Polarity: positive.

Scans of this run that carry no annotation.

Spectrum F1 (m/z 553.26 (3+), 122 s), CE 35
- big peaks [33-100%]: 541.74 575.50 631.90 676.50 690.27 690.99 701.60 732.94
- mid-size peaks [8-33%]: 425.70 426.36 451.32 457.31 460.63 468.04 481.39 518.63 519.77 528.09 532.00 533.26 538.41 542.46 621.91 623.32 677.54 681.61 702.45 747.00

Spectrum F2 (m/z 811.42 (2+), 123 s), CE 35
- big peaks [33-100%]: 680.17 736.71
- mid-size peaks [8-33%]: 666.22 681.01 723.06 737.43 788.54 1164.47 1165.48
- small peaks [0-8%]: 308.14 439.09 456.21 666.92 671.90 722.32 727.75 728.44 787.79 793.21 793.94 801.84 995.52 1065.53 1066.47 1166.47 1221.54 1222.54 1223.56

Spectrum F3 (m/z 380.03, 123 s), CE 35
- big peaks [33-100%]: 311.93

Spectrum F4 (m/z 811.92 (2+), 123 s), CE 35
- big peaks [33-100%]: 680.93 736.67 737.43
- mid-size peaks [8-33%]: 667.09 680.21 723.57 788.81 1165.62 1166.59
- small peaks [0-8%]: 308.19 666.20 722.87 728.13 729.00 738.43 789.47 793.73 794.50 802.33 995.45 1065.44 1066.45 1067.53 1164.66 1167.69 1221.60 1222.65 1223.52

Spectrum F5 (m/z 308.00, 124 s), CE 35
- big peaks [33-100%]: 244.05 265.90 280.00
- mid-size peaks [8-33%]: 202.02 209.20 245.13
- small peaks [0-8%]: 175.11 180.24 208.18 222.97 238.12

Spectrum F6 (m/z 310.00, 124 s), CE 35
- big peaks [33-100%]: 246.08 267.97 282.00
- mid-size peaks [8-33%]: 202.04 204.07 244.11 247.05
- small peaks [0-8%]: 175.16 177.03 208.08 209.18 210.16 211.22 245.17

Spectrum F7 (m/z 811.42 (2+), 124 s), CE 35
- big peaks [33-100%]: 680.09 736.61
- mid-size peaks [8-33%]: 666.52 680.96 723.02 737.42 788.15 1164.50 1165.52
- small peaks [0-8%]: 308.22 665.84 722.33 727.74 728.53 780.19 788.90 793.20 793.94 801.55 994.41 995.49 1065.48 1066.49 1166.64 1221.55 1222.51

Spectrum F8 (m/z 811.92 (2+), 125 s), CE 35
- big peaks [33-100%]: 680.34 681.02 736.67 737.45
- mid-size peaks [8-33%]: 666.76 723.22 728.58 788.94 794.07 1165.55 1166.56 1223.52
- small peaks [0-8%]: 308.21 666.11 667.45 681.97 723.99 802.51 995.51 996.54 1065.39 1066.43 1067.42 1164.59 1167.59 1221.52 1222.53 1224.52

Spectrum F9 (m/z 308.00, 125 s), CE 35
- big peaks [33-100%]: 244.09 265.96 279.97
- mid-size peaks [8-33%]: 175.01 202.08 208.08 209.18 245.12
- small peaks [0-8%]: 180.14 237.98

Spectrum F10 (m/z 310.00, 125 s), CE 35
- big peaks [33-100%]: 246.07 267.95 282.02
- mid-size peaks [8-33%]: 202.11 204.00 244.09 247.13
- small peaks [0-8%]: 175.10 177.08 208.11 209.13 210.19 211.16 240.00 245.13

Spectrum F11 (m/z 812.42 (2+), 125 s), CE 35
- big peaks [33-100%]: 680.53 681.42 737.08 737.89
- mid-size peaks [8-33%]: 667.10 723.71 789.43 794.99 1165.43 1166.48 1167.51
- small peaks [0-8%]: 666.18 672.70 722.70 724.45 728.47 729.26 780.31 794.25 995.40 996.46 1066.41 1067.47 1068.54 1164.43 1222.69 1223.71 1224.56

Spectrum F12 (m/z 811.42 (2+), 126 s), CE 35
- big peaks [33-100%]: 680.37 736.79
- mid-size peaks [8-33%]: 666.21 722.70 737.46 788.31 793.62 1164.48 1165.45 1222.63
- small peaks [0-8%]: 308.20 666.95 681.51 723.40 727.62 728.46 788.91 794.31 994.43 995.47 1065.59 1066.56 1166.47 1223.60

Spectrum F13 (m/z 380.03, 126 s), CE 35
- big peaks [33-100%]: 311.92

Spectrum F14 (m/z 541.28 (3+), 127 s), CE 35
- big peaks [33-100%]: 736.50
- mid-size peaks [8-33%]: 491.32
- small peaks [0-8%]: 456.27 497.90 509.67 525.67 680.00 737.44

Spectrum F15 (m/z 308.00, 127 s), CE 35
- big peaks [33-100%]: 244.09 266.01 279.99
- mid-size peaks [8-33%]: 174.99 202.04 245.10
- small peaks [0-8%]: 208.09 209.09 215.99 237.99

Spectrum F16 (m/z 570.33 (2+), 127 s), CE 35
- big peaks [33-100%]: 541.52
- mid-size peaks [8-33%]: 561.54
- small peaks [0-8%]: 408.45 483.05 492.00 505.80 506.42 539.66

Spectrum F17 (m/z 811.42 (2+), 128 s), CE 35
- big peaks [33-100%]: 680.47 736.73
- mid-size peaks [8-33%]: 666.15 679.81 722.79 737.44 788.19 788.94 1164.53 1165.51 1222.51
- small peaks [0-8%]: 308.21 421.20 666.89 681.40 723.54 728.12 793.26 793.95 801.95 994.31 995.34 1065.50 1066.45 1067.50 1166.57 1221.57 1223.53

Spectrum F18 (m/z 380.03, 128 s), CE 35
- big peaks [33-100%]: 311.91

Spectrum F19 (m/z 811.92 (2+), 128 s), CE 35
- big peaks [33-100%]: 680.92 736.88 737.55
- mid-size peaks [8-33%]: 666.06 666.94 680.18 723.43 728.16 788.84 789.48 794.06 1165.53 1166.55
- small peaks [0-8%]: 421.29 729.05 738.50 994.43 995.44 996.49 1065.52 1066.44 1067.43 1164.51 1167.56 1221.50 1222.47 1223.50 1224.49

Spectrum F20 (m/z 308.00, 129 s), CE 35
- big peaks [33-100%]: 244.08 265.97 280.05
- mid-size peaks [8-33%]: 175.10 202.02 209.10 245.10
- small peaks [0-8%]: 180.13 208.07 216.11

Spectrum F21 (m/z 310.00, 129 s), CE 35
- big peaks [33-100%]: 246.06 267.94 282.01
- mid-size peaks [8-33%]: 201.97 204.09 244.05
- small peaks [0-8%]: 175.09 177.06 208.14 209.16 210.12 211.05 245.01 247.14

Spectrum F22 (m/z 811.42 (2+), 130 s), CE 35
- big peaks [33-100%]: 680.18 736.77 737.47
- mid-size peaks [8-33%]: 666.19 680.91 723.05 788.54 793.63 1066.50 1164.51 1165.56 1222.54
- small peaks [0-8%]: 308.18 538.22 666.98 671.81 722.28 727.95 728.90 780.06 794.45 994.45 995.44 1065.58 1067.54 1166.44 1221.70 1223.50

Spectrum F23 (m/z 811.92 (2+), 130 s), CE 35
- big peaks [33-100%]: 680.63 737.18
- mid-size peaks [8-33%]: 666.85 679.79 681.36 723.14 738.00 788.95 793.83 1165.50 1166.52
- small peaks [0-8%]: 308.31 456.15 666.21 671.89 723.99 728.12 728.80 794.62 802.77 995.51 1065.46 1066.57 1067.49 1164.52 1167.55 1222.59 1223.56

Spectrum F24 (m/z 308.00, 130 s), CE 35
- big peaks [33-100%]: 244.04 265.92 280.03
- mid-size peaks [8-33%]: 175.03 202.01 209.24 245.05
- small peaks [0-8%]: 180.13 208.13 216.17 238.02

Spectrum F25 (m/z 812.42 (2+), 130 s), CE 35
- big peaks [33-100%]: 680.53 681.39 737.05 737.92
- mid-size peaks [8-33%]: 667.15 723.68 789.26 794.67 1165.51 1166.57 1167.52
- small peaks [0-8%]: 308.17 666.18 722.75 728.13 729.03 789.92 802.84 995.41 996.42 1066.53 1067.46 1068.49 1164.68 1168.60 1222.68 1223.69 1224.66

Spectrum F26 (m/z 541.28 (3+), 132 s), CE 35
- big peaks [33-100%]: 736.50
- mid-size peaks [8-33%]: 491.37 509.68
- small peaks [0-8%]: 456.23 497.66 525.32 679.77 680.50 737.44

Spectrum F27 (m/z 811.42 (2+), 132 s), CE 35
- big peaks [33-100%]: 680.11 736.61
- mid-size peaks [8-33%]: 666.12 680.96 722.63 737.41 788.12 1164.52 1165.45
- small peaks [0-8%]: 308.19 456.29 666.90 723.49 727.65 728.42 788.92 792.73 793.62 801.61 994.33 995.30 1065.37 1066.44 1166.56 1221.56 1222.56

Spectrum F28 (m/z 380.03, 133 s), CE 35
- big peaks [33-100%]: 311.95

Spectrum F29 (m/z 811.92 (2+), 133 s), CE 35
- big peaks [33-100%]: 680.24 680.97 736.73 737.33 738.07
- mid-size peaks [8-33%]: 666.61 722.62 723.34 728.64 788.83 789.44 793.82 794.55 1067.45 1164.38 1165.54 1166.52 1223.60
- small peaks [0-8%]: 456.21 612.30 724.12 802.64 995.47 1065.39 1066.52 1167.60 1222.49 1224.66

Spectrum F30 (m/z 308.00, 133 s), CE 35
- big peaks [33-100%]: 244.05 266.01 280.03
- mid-size peaks [8-33%]: 175.03 202.03 245.16
- small peaks [0-8%]: 180.18 208.06 209.19 215.94 238.05

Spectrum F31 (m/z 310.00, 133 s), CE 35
- big peaks [33-100%]: 246.10 267.94 281.96
- mid-size peaks [8-33%]: 202.12 204.01 244.07
- small peaks [0-8%]: 175.00 177.09 208.19 209.13 210.14 211.18 239.95 245.17 247.15

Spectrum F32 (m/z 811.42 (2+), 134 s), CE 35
- big peaks [33-100%]: 680.12 736.67
- mid-size peaks [8-33%]: 666.54 680.93 722.66 737.42 787.82 788.42 793.19 1164.51 1165.48
- small peaks [0-8%]: 308.25 456.15 665.76 723.51 727.70 728.57 736.02 789.02 793.88 802.00 994.39 995.50 1065.40 1066.46 1166.52 1221.48 1222.51

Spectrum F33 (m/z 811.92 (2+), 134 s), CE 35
- big peaks [33-100%]: 680.87 736.69 737.46
- mid-size peaks [8-33%]: 666.78 680.10 723.11 789.01 794.12 1165.60 1166.56 1223.61
- small peaks [0-8%]: 308.36 666.10 681.88 724.18 728.64 738.43 795.04 802.46 995.51 996.41 1066.52 1067.54 1164.39 1167.57 1221.56 1222.55 1224.50

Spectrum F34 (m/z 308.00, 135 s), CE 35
- big peaks [33-100%]: 244.05 266.01 279.98
- mid-size peaks [8-33%]: 175.14 202.02 208.08 209.12 245.18
- small peaks [0-8%]: 180.10 216.16 238.06

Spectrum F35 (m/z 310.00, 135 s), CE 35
- big peaks [33-100%]: 246.07 268.04 281.95
- mid-size peaks [8-33%]: 202.03 204.08 244.07 247.16
- small peaks [0-8%]: 175.10 177.04 180.21 208.21 209.11 210.18 211.09 225.05 239.98 245.24

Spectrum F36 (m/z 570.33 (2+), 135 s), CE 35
- big peaks [33-100%]: 541.49
- mid-size peaks [8-33%]: 561.49
- small peaks [0-8%]: 408.35 449.01 482.90 491.94 505.92 539.30 539.93 548.46

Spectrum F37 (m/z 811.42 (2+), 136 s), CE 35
- big peaks [33-100%]: 680.33 736.73
- mid-size peaks [8-33%]: 666.20 722.73 737.42 788.31 1164.51 1165.52
- small peaks [0-8%]: 308.26 666.96 671.63 681.43 723.44 727.71 728.41 789.02 793.24 794.05 994.34 995.50 1065.42 1066.46 1166.52 1221.56 1222.57 1223.49

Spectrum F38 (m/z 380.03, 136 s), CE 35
- big peaks [33-100%]: 311.86
- small peaks [0-8%]: 310.08

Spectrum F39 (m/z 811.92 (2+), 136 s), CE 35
- big peaks [33-100%]: 680.54 736.65 737.32 788.97
- mid-size peaks [8-33%]: 666.56 681.36 723.10 728.49 738.03 794.45 1067.50 1165.72 1166.56 1223.59
- small peaks [0-8%]: 308.16 667.33 723.93 793.78 994.47 995.46 996.55 1065.38 1066.42 1164.76 1167.57 1221.76 1222.56 1224.64

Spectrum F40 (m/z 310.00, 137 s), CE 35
- big peaks [33-100%]: 246.06 268.03 281.94
- mid-size peaks [8-33%]: 202.07 204.06 244.08
- small peaks [0-8%]: 176.99 180.13 208.07 209.05 210.18 211.22 239.97 245.22 247.13

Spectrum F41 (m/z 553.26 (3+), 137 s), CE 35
- big peaks [33-100%]: 425.82 504.50 519.82 529.46 532.37 533.66 538.45 542.38 575.21 622.17 630.70 632.07 676.39 681.86 690.37 691.06 732.96
- mid-size peaks [8-33%]: 457.14 466.36 491.00 541.54 576.08 583.35 610.63 632.91 677.41 701.53 821.35

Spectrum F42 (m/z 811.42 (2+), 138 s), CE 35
- big peaks [33-100%]: 680.68 736.91
- mid-size peaks [8-33%]: 666.55 679.91 722.75 788.49 1165.56
- small peaks [0-8%]: 308.14 439.21 456.14 665.75 723.42 727.75 737.84 793.58 794.38 994.60 995.49 1065.62 1066.51 1164.49 1166.55 1221.57 1222.48 1223.51

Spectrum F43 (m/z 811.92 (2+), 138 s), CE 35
- big peaks [33-100%]: 680.98 736.64 737.42
- mid-size peaks [8-33%]: 666.78 680.15 723.49 788.78 793.84 1165.52 1166.53
- small peaks [0-8%]: 539.27 666.00 722.68 728.65 738.40 789.53 794.61 802.64 994.60 996.47 1065.47 1066.49 1067.46 1164.56 1167.63 1222.61 1223.59

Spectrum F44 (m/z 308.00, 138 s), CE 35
- big peaks [33-100%]: 244.01 265.98 280.02
- mid-size peaks [8-33%]: 175.15 201.98 208.11 209.11 245.02
- small peaks [0-8%]: 180.20 216.07 222.97 238.10

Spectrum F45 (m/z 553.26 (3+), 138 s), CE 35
- big peaks [33-100%]: 542.15 575.44 631.90 676.47 690.59
- mid-size peaks [8-33%]: 425.68 451.29 457.17 460.70 472.30 481.26 489.93 510.49 519.89 527.66 532.52 533.71 538.36 541.34 621.89 623.24 630.53 681.65 682.50 701.58 732.84 733.48 747.05

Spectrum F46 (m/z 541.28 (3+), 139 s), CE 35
- big peaks [33-100%]: 736.51
- mid-size peaks [8-33%]: 491.40 509.63
- small peaks [0-8%]: 497.81 525.68 582.77 626.34 680.09

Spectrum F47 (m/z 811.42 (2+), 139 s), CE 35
- big peaks [33-100%]: 736.90
- mid-size peaks [8-33%]: 680.21 680.92 722.88 788.34 793.59 1165.53
- small peaks [0-8%]: 665.77 666.48 727.86 737.91 788.97 794.51 802.12 995.38 1065.46 1066.57 1164.59 1166.58 1221.51 1222.54

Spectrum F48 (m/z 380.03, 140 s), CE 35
- big peaks [33-100%]: 311.95
- mid-size peaks [8-33%]: 311.13
- small peaks [0-8%]: 309.99

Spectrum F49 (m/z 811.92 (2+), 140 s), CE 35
- big peaks [33-100%]: 680.72 736.66 737.41
- mid-size peaks [8-33%]: 666.97 680.01 681.36 723.17 788.89 793.89 1165.62 1166.53
- small peaks [0-8%]: 666.17 682.07 724.04 727.82 728.68 788.28 789.50 794.56 994.49 995.54 996.53 1066.37 1067.47 1164.65 1167.56 1222.46 1223.57

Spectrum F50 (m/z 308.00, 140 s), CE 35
- big peaks [33-100%]: 244.11 266.01 279.99
- mid-size peaks [8-33%]: 175.07 202.03 208.06 209.17 245.05
- small peaks [0-8%]: 180.09 216.12 222.96

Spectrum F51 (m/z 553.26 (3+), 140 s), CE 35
- big peaks [33-100%]: 541.81 631.72 632.65 690.59
- mid-size peaks [8-33%]: 425.63 451.59 456.88 460.44 461.06 468.68 529.88 533.15 533.86 536.32 538.56 547.37 575.38 621.91 630.24 668.65 676.29 677.99 682.06 691.52 701.45 733.05 734.05 747.28
